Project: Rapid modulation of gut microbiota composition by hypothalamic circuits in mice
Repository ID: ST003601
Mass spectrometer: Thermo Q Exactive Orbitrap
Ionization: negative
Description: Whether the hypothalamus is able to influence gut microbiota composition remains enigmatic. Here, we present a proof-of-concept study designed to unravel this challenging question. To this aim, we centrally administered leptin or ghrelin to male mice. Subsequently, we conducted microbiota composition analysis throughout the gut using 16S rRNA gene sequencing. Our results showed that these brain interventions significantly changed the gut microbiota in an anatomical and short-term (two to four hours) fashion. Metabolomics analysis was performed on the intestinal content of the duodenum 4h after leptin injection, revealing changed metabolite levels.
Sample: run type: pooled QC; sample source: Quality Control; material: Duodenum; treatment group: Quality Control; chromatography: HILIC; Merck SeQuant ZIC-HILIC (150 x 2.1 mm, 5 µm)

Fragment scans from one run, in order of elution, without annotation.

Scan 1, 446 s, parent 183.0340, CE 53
68.9958 = 1000
80.9656 = 191
112.9870 = 308

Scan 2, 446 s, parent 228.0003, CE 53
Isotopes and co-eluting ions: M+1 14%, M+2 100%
67.0226 = 422
71.0143 = 461
72.0176 = 544
113.9925 = 1000

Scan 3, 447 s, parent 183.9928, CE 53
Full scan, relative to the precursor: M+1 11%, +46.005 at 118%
68.9958 = 1000
69.9992 = 525
80.9659 = 402
81.9655 = 83
91.9925 = 237
94.9066 = 52
113.9907 = 212

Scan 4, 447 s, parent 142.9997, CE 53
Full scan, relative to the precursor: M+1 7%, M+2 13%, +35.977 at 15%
53.0032 = 1000
74.9589 = 734
94.0448 = 679
96.9945 = 668
142.9996 = 979

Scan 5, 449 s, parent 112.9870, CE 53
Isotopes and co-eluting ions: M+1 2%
68.9958 = 1000

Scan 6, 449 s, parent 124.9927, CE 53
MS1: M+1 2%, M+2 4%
79.9577 = 1000
94.9817 = 154
106.9822 = 53
124.9928 = 380

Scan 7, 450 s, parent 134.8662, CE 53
55.9657 = 28
65.0147 = 63
74.9403 = 37
89.0254 = 68
92.0264 = 134
134.8668 = 1000

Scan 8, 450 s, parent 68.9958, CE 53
53.4340 = 927
57.5919 = 1000

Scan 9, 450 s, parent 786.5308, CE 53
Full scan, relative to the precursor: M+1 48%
78.9594 = 1000
152.9979 = 47
283.2643 = 74
284.2691 = 54

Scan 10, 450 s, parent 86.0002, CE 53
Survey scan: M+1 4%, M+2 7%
50.1472 = 62
57.8260 = 68
71.0023 = 72
72.0199 = 68
80.2592 = 69
80.6503 = 71
86.0002 = 1000

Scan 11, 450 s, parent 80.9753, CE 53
50.8343 = 835
51.4738 = 905
53.4960 = 888
55.7918 = 793
58.1608 = 1000
60.3350 = 804
60.8339 = 945

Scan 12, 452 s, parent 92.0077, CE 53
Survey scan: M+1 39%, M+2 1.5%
51.4831 = 687
55.6764 = 756
70.4066 = 1000
80.1767 = 842
85.5682 = 814

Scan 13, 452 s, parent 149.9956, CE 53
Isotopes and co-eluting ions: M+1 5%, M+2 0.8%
71.9989 = 222
79.9329 = 232
96.9511 = 245
106.0063 = 374
137.0466 = 271
149.9958 = 1000

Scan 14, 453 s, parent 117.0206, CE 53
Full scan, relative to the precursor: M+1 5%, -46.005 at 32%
73.0297 = 1000
91.9920 = 86
99.0100 = 82
99.9270 = 51
117.0207 = 221

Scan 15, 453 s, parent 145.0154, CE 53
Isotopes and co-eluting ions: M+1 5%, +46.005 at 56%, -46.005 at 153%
57.4858 = 321
65.2486 = 309
68.9450 = 324
80.9046 = 310
86.7134 = 327
91.9915 = 1000
103.1526 = 336
138.8030 = 345

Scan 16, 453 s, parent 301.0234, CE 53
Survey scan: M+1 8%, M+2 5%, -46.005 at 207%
79.9576 = 1000
91.9922 = 45
94.9817 = 235
106.9817 = 57
124.9925 = 351

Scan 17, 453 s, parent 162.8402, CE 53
51.1268 = 210
53.0889 = 232
61.5614 = 222
76.7507 = 237
78.3852 = 255
91.9924 = 414
97.5882 = 301
162.8405 = 1000

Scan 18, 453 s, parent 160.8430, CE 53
91.9895 = 382
114.9470 = 201
135.0256 = 254
136.9869 = 212
141.1070 = 198
160.8430 = 1000

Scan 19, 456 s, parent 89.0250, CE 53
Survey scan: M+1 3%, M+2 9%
50.4310 = 18
52.4212 = 18
54.5506 = 17
65.6277 = 22
89.0250 = 1000

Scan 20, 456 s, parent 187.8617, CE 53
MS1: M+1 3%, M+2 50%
61.9884 = 1000
91.9878 = 198
91.9938 = 331
110.0629 = 119
141.8693 = 642
159.8794 = 346

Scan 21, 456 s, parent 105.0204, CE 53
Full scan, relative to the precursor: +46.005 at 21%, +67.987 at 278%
55.0086 = 123
59.0137 = 353
72.9934 = 495
75.0089 = 153
105.0205 = 1000

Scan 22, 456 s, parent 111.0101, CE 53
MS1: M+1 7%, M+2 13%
52.8999 = 336
55.0188 = 467
83.0142 = 1000
91.9912 = 526
98.0386 = 353

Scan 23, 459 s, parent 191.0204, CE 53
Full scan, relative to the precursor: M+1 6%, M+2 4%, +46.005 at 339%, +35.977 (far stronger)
59.0139 = 519
71.0140 = 1000
81.9233 = 322
87.9261 = 448
102.9499 = 488
112.9894 = 669

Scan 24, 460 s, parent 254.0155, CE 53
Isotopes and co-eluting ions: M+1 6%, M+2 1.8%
57.9719 = 47
58.9566 = 58
61.9884 = 1000
63.9926 = 285
91.9939 = 57
157.8470 = 60
184.8779 = 89
233.0136 = 56

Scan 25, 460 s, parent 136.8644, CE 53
65.9985 = 105
79.0102 = 72
93.0357 = 135
104.9916 = 78
136.8641 = 1000

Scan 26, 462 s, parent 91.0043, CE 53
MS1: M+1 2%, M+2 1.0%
53.1984 = 777
64.1986 = 848
75.3968 = 1000

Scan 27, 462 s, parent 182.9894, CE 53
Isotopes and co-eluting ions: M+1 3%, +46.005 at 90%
68.9958 = 1000
112.9871 = 264

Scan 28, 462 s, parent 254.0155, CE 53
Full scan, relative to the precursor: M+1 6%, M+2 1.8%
61.9884 = 1000

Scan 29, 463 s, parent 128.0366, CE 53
71.0129 = 253
88.0970 = 226
88.8804 = 240
128.0368 = 1000

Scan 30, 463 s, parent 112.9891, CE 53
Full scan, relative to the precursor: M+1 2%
68.9958 = 1000

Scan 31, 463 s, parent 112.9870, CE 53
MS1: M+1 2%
68.9958 = 1000

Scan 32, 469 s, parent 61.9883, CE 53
61.9884 = 1000

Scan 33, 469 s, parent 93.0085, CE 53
65.0146 = 1000
73.6149 = 467
85.2179 = 499
93.0101 = 915

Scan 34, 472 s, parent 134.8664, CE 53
58.9410 = 28
65.0146 = 57
72.8881 = 29
89.0251 = 39
91.9914 = 147
92.0262 = 138
134.8668 = 1000

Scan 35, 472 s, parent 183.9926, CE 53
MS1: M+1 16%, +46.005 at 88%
68.9958 = 1000
69.9992 = 603
112.9872 = 145
113.9904 = 225

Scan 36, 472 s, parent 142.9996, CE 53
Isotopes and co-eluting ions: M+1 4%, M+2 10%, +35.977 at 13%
52.2273 = 604
54.1818 = 575
61.1577 = 696
62.4011 = 634
72.4709 = 726
77.5068 = 686
90.7145 = 828
91.9924 = 1000
143.0003 = 850

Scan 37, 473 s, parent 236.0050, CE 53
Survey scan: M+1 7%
61.9883 = 1000
63.0682 = 50
85.9820 = 50
187.1466 = 55

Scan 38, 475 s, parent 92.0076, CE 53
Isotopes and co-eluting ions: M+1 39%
83.2040 = 917
83.8158 = 1000

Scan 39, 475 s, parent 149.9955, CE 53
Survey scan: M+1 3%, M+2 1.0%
54.9785 = 244
91.9911 = 485
94.8879 = 332
101.0461 = 332
106.0058 = 506
132.9523 = 263
149.9958 = 1000

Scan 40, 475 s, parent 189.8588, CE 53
61.9884 = 1000
91.9920 = 96
143.8666 = 633
161.8771 = 381
189.8589 = 58

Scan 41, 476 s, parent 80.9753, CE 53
55.1421 = 1000

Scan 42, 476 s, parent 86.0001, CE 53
67.1680 = 72
70.2929 = 81
82.7624 = 82
86.0002 = 1000

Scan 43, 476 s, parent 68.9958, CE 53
52.6701 = 1000

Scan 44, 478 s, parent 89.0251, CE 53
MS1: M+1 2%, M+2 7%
58.5233 = 21
71.0137 = 25
77.5160 = 22
85.3702 = 23
86.7104 = 28
89.0251 = 1000

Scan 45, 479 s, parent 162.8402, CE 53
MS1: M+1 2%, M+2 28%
51.1389 = 23
53.3814 = 22
59.7258 = 23
79.5140 = 29
85.3379 = 27
107.7354 = 30
128.9691 = 30
157.7340 = 29
162.8406 = 1000

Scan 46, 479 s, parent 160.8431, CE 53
52.7360 = 28
53.8912 = 20
75.6621 = 22
81.1841 = 28
97.8296 = 30
142.6523 = 28
160.8434 = 1000

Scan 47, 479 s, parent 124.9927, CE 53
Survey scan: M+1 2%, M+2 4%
80.9656 = 1000

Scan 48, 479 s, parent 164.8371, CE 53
51.2498 = 84
80.4336 = 86
93.2487 = 86
111.8370 = 81
164.8376 = 1000

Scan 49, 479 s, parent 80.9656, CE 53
51.0893 = 11
53.7110 = 10
61.1375 = 10
63.6760 = 11
63.9623 = 14
65.3222 = 10
68.6809 = 11
80.9657 = 1000

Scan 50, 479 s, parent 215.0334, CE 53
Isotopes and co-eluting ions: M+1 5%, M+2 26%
61.9883 = 766
91.9914 = 57
93.9708 = 49
114.9010 = 56
122.8957 = 1000
154.8846 = 50
186.8985 = 161

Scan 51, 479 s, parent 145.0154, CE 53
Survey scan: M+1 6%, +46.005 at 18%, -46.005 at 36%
56.3234 = 700
57.7036 = 865
67.6673 = 928
70.7809 = 806
72.0779 = 835
77.5742 = 798
101.0260 = 1000

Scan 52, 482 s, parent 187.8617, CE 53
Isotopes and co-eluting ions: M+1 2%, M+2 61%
61.9883 = 1000
91.9895 = 134
141.8692 = 750
159.8799 = 598

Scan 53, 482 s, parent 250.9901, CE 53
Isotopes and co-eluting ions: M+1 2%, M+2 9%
80.9656 = 1000
91.9917 = 53

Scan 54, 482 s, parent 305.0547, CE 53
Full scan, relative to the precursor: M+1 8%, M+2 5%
80.9656 = 1000
91.9887 = 41

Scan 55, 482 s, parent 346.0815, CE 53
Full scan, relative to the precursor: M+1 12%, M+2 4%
80.9656 = 1000

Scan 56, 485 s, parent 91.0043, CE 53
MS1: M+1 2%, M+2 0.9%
59.8423 = 1000

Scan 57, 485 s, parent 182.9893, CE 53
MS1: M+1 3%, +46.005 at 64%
68.9958 = 1000
112.9869 = 257

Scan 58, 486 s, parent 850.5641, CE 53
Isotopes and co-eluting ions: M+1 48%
78.9593 = 1000
91.9917 = 814
107.0298 = 109
169.1706 = 107
255.2353 = 138
265.9460 = 107
303.1471 = 115
364.7645 = 116
384.1453 = 122
407.3410 = 109
706.0199 = 120
790.5392 = 181
811.3362 = 132
850.5698 = 364

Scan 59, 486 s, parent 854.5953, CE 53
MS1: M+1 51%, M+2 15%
78.9593 = 1000
91.9878 = 418
91.9942 = 495
236.2294 = 144
388.3673 = 165
566.8744 = 161
602.2910 = 161
795.5819 = 378

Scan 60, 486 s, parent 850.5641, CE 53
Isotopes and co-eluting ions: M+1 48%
78.9595 = 954
85.0970 = 146
91.9867 = 396
91.9932 = 1000
145.0537 = 152
187.2339 = 174
189.0639 = 186
213.0485 = 160
442.4582 = 156
606.4447 = 174

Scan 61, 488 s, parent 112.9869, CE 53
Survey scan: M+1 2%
68.9959 = 1000

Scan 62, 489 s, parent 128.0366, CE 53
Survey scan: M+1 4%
57.5343 = 362
59.6855 = 413
69.6858 = 416
99.1222 = 479
115.0939 = 483
128.0370 = 1000

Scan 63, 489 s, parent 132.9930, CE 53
68.9959 = 1000
71.0140 = 329
83.0422 = 178
115.0050 = 402

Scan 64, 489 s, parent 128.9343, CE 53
51.4316 = 325
65.3168 = 330
71.6037 = 348
71.7517 = 386
84.4342 = 364
84.9435 = 1000
88.3039 = 385
109.2140 = 375
117.1465 = 375

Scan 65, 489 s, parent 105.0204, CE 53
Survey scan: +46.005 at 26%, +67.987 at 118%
59.0138 = 776
72.9929 = 627
75.0090 = 917
76.0168 = 516
105.0204 = 1000

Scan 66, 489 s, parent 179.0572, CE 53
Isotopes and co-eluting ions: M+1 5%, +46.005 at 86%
59.0140 = 752
84.9913 = 1000
91.9894 = 861
123.0858 = 712
134.0099 = 578
168.1517 = 666
172.8082 = 585

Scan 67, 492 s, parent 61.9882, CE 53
61.9883 = 1000

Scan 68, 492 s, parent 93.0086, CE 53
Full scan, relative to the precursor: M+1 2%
58.7500 = 408
63.3887 = 485
65.4516 = 478
71.0759 = 452
73.7373 = 488
75.2102 = 503
93.0103 = 1000

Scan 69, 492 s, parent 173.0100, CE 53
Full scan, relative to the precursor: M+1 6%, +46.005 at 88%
53.7708 = 118
74.6742 = 126
91.9908 = 1000
103.1572 = 122
132.0883 = 141
170.8279 = 125

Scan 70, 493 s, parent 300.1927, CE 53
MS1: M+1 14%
66.0349 = 423
91.9919 = 1000
199.8663 = 439
300.1954 = 666

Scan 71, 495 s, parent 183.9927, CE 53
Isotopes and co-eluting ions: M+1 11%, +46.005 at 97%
68.9957 = 1000
69.9991 = 614
91.9935 = 171
112.9871 = 151
113.9904 = 199
114.9517 = 112
125.0800 = 116

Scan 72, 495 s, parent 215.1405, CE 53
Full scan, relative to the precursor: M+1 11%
90.9788 = 127
91.9917 = 1000
130.9418 = 151
215.1414 = 219

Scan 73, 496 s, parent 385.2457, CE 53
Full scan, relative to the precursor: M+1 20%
91.9915 = 1000
120.0555 = 261
154.7648 = 277
213.4668 = 323
341.4024 = 284

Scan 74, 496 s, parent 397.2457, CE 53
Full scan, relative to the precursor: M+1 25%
73.9294 = 336
90.0459 = 396
91.9908 = 958
137.1393 = 337
177.9543 = 400
183.1519 = 443
397.2475 = 1000

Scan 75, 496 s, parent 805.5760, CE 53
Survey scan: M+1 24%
57.0607 = 147
78.9594 = 1000
212.8727 = 233
221.9463 = 197
805.5771 = 383

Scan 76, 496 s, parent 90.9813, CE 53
51.0627 = 723
56.9206 = 722
58.9045 = 766
62.9829 = 952
64.0115 = 931
69.9746 = 908
71.9173 = 848
72.0991 = 1000
74.9583 = 714
75.9525 = 990
78.1019 = 792
84.0004 = 742
88.9521 = 875
88.9993 = 861

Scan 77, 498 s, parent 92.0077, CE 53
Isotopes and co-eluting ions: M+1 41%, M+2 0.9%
60.5351 = 977
65.7961 = 1000
66.3952 = 961
79.4322 = 894

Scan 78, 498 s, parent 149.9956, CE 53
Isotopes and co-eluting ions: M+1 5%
91.9898 = 301
116.9601 = 285
121.8623 = 311
149.9963 = 1000

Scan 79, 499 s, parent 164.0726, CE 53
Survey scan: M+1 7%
71.9707 = 254
77.8804 = 290
147.0467 = 1000
164.0730 = 472

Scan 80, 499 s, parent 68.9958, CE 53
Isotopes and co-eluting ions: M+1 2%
51.8668 = 698
54.2443 = 808
60.2275 = 781
64.6606 = 1000

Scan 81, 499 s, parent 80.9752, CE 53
60.6422 = 830
79.3968 = 1000

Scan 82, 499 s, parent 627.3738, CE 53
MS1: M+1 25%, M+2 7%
51.0805 = 141
51.9978 = 119
85.9857 = 128
91.9890 = 166
130.0884 = 302
227.1411 = 333
445.7610 = 194
456.2707 = 189
627.3707 = 1000

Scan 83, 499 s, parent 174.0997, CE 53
58.6847 = 275
66.9233 = 283
75.0131 = 328
90.4778 = 312
91.9888 = 1000

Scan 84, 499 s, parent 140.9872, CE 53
52.5959 = 791
55.3598 = 741
57.8120 = 981
63.5906 = 820
70.9541 = 1000
74.1495 = 983

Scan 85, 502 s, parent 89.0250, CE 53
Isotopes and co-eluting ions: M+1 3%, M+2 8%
70.9745 = 20
71.0140 = 21
74.6932 = 20
89.0250 = 1000

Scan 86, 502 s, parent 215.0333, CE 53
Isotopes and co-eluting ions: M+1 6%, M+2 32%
71.0412 = 586
91.9923 = 1000
97.1294 = 479
119.9202 = 495
128.0564 = 623

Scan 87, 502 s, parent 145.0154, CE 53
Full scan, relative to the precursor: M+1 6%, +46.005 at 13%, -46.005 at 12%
60.3430 = 451
91.9923 = 1000

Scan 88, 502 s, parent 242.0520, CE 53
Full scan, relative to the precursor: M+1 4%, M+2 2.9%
61.9883 = 1000

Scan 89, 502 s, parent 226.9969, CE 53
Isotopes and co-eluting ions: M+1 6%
52.0323 = 467
80.1155 = 483
91.9922 = 789
94.0509 = 518
112.9900 = 1000
139.0717 = 514

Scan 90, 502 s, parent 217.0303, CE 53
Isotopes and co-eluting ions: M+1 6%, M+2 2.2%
61.8871 = 265
80.9655 = 595
91.9884 = 1000
91.9946 = 771
126.9642 = 310
130.0643 = 343

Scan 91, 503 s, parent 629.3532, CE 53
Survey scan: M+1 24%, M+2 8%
71.0141 = 318
91.9913 = 1000
111.8587 = 187
207.1504 = 197
225.1366 = 207
330.0921 = 190
340.8851 = 211
360.2615 = 182
500.2270 = 189
629.3555 = 795
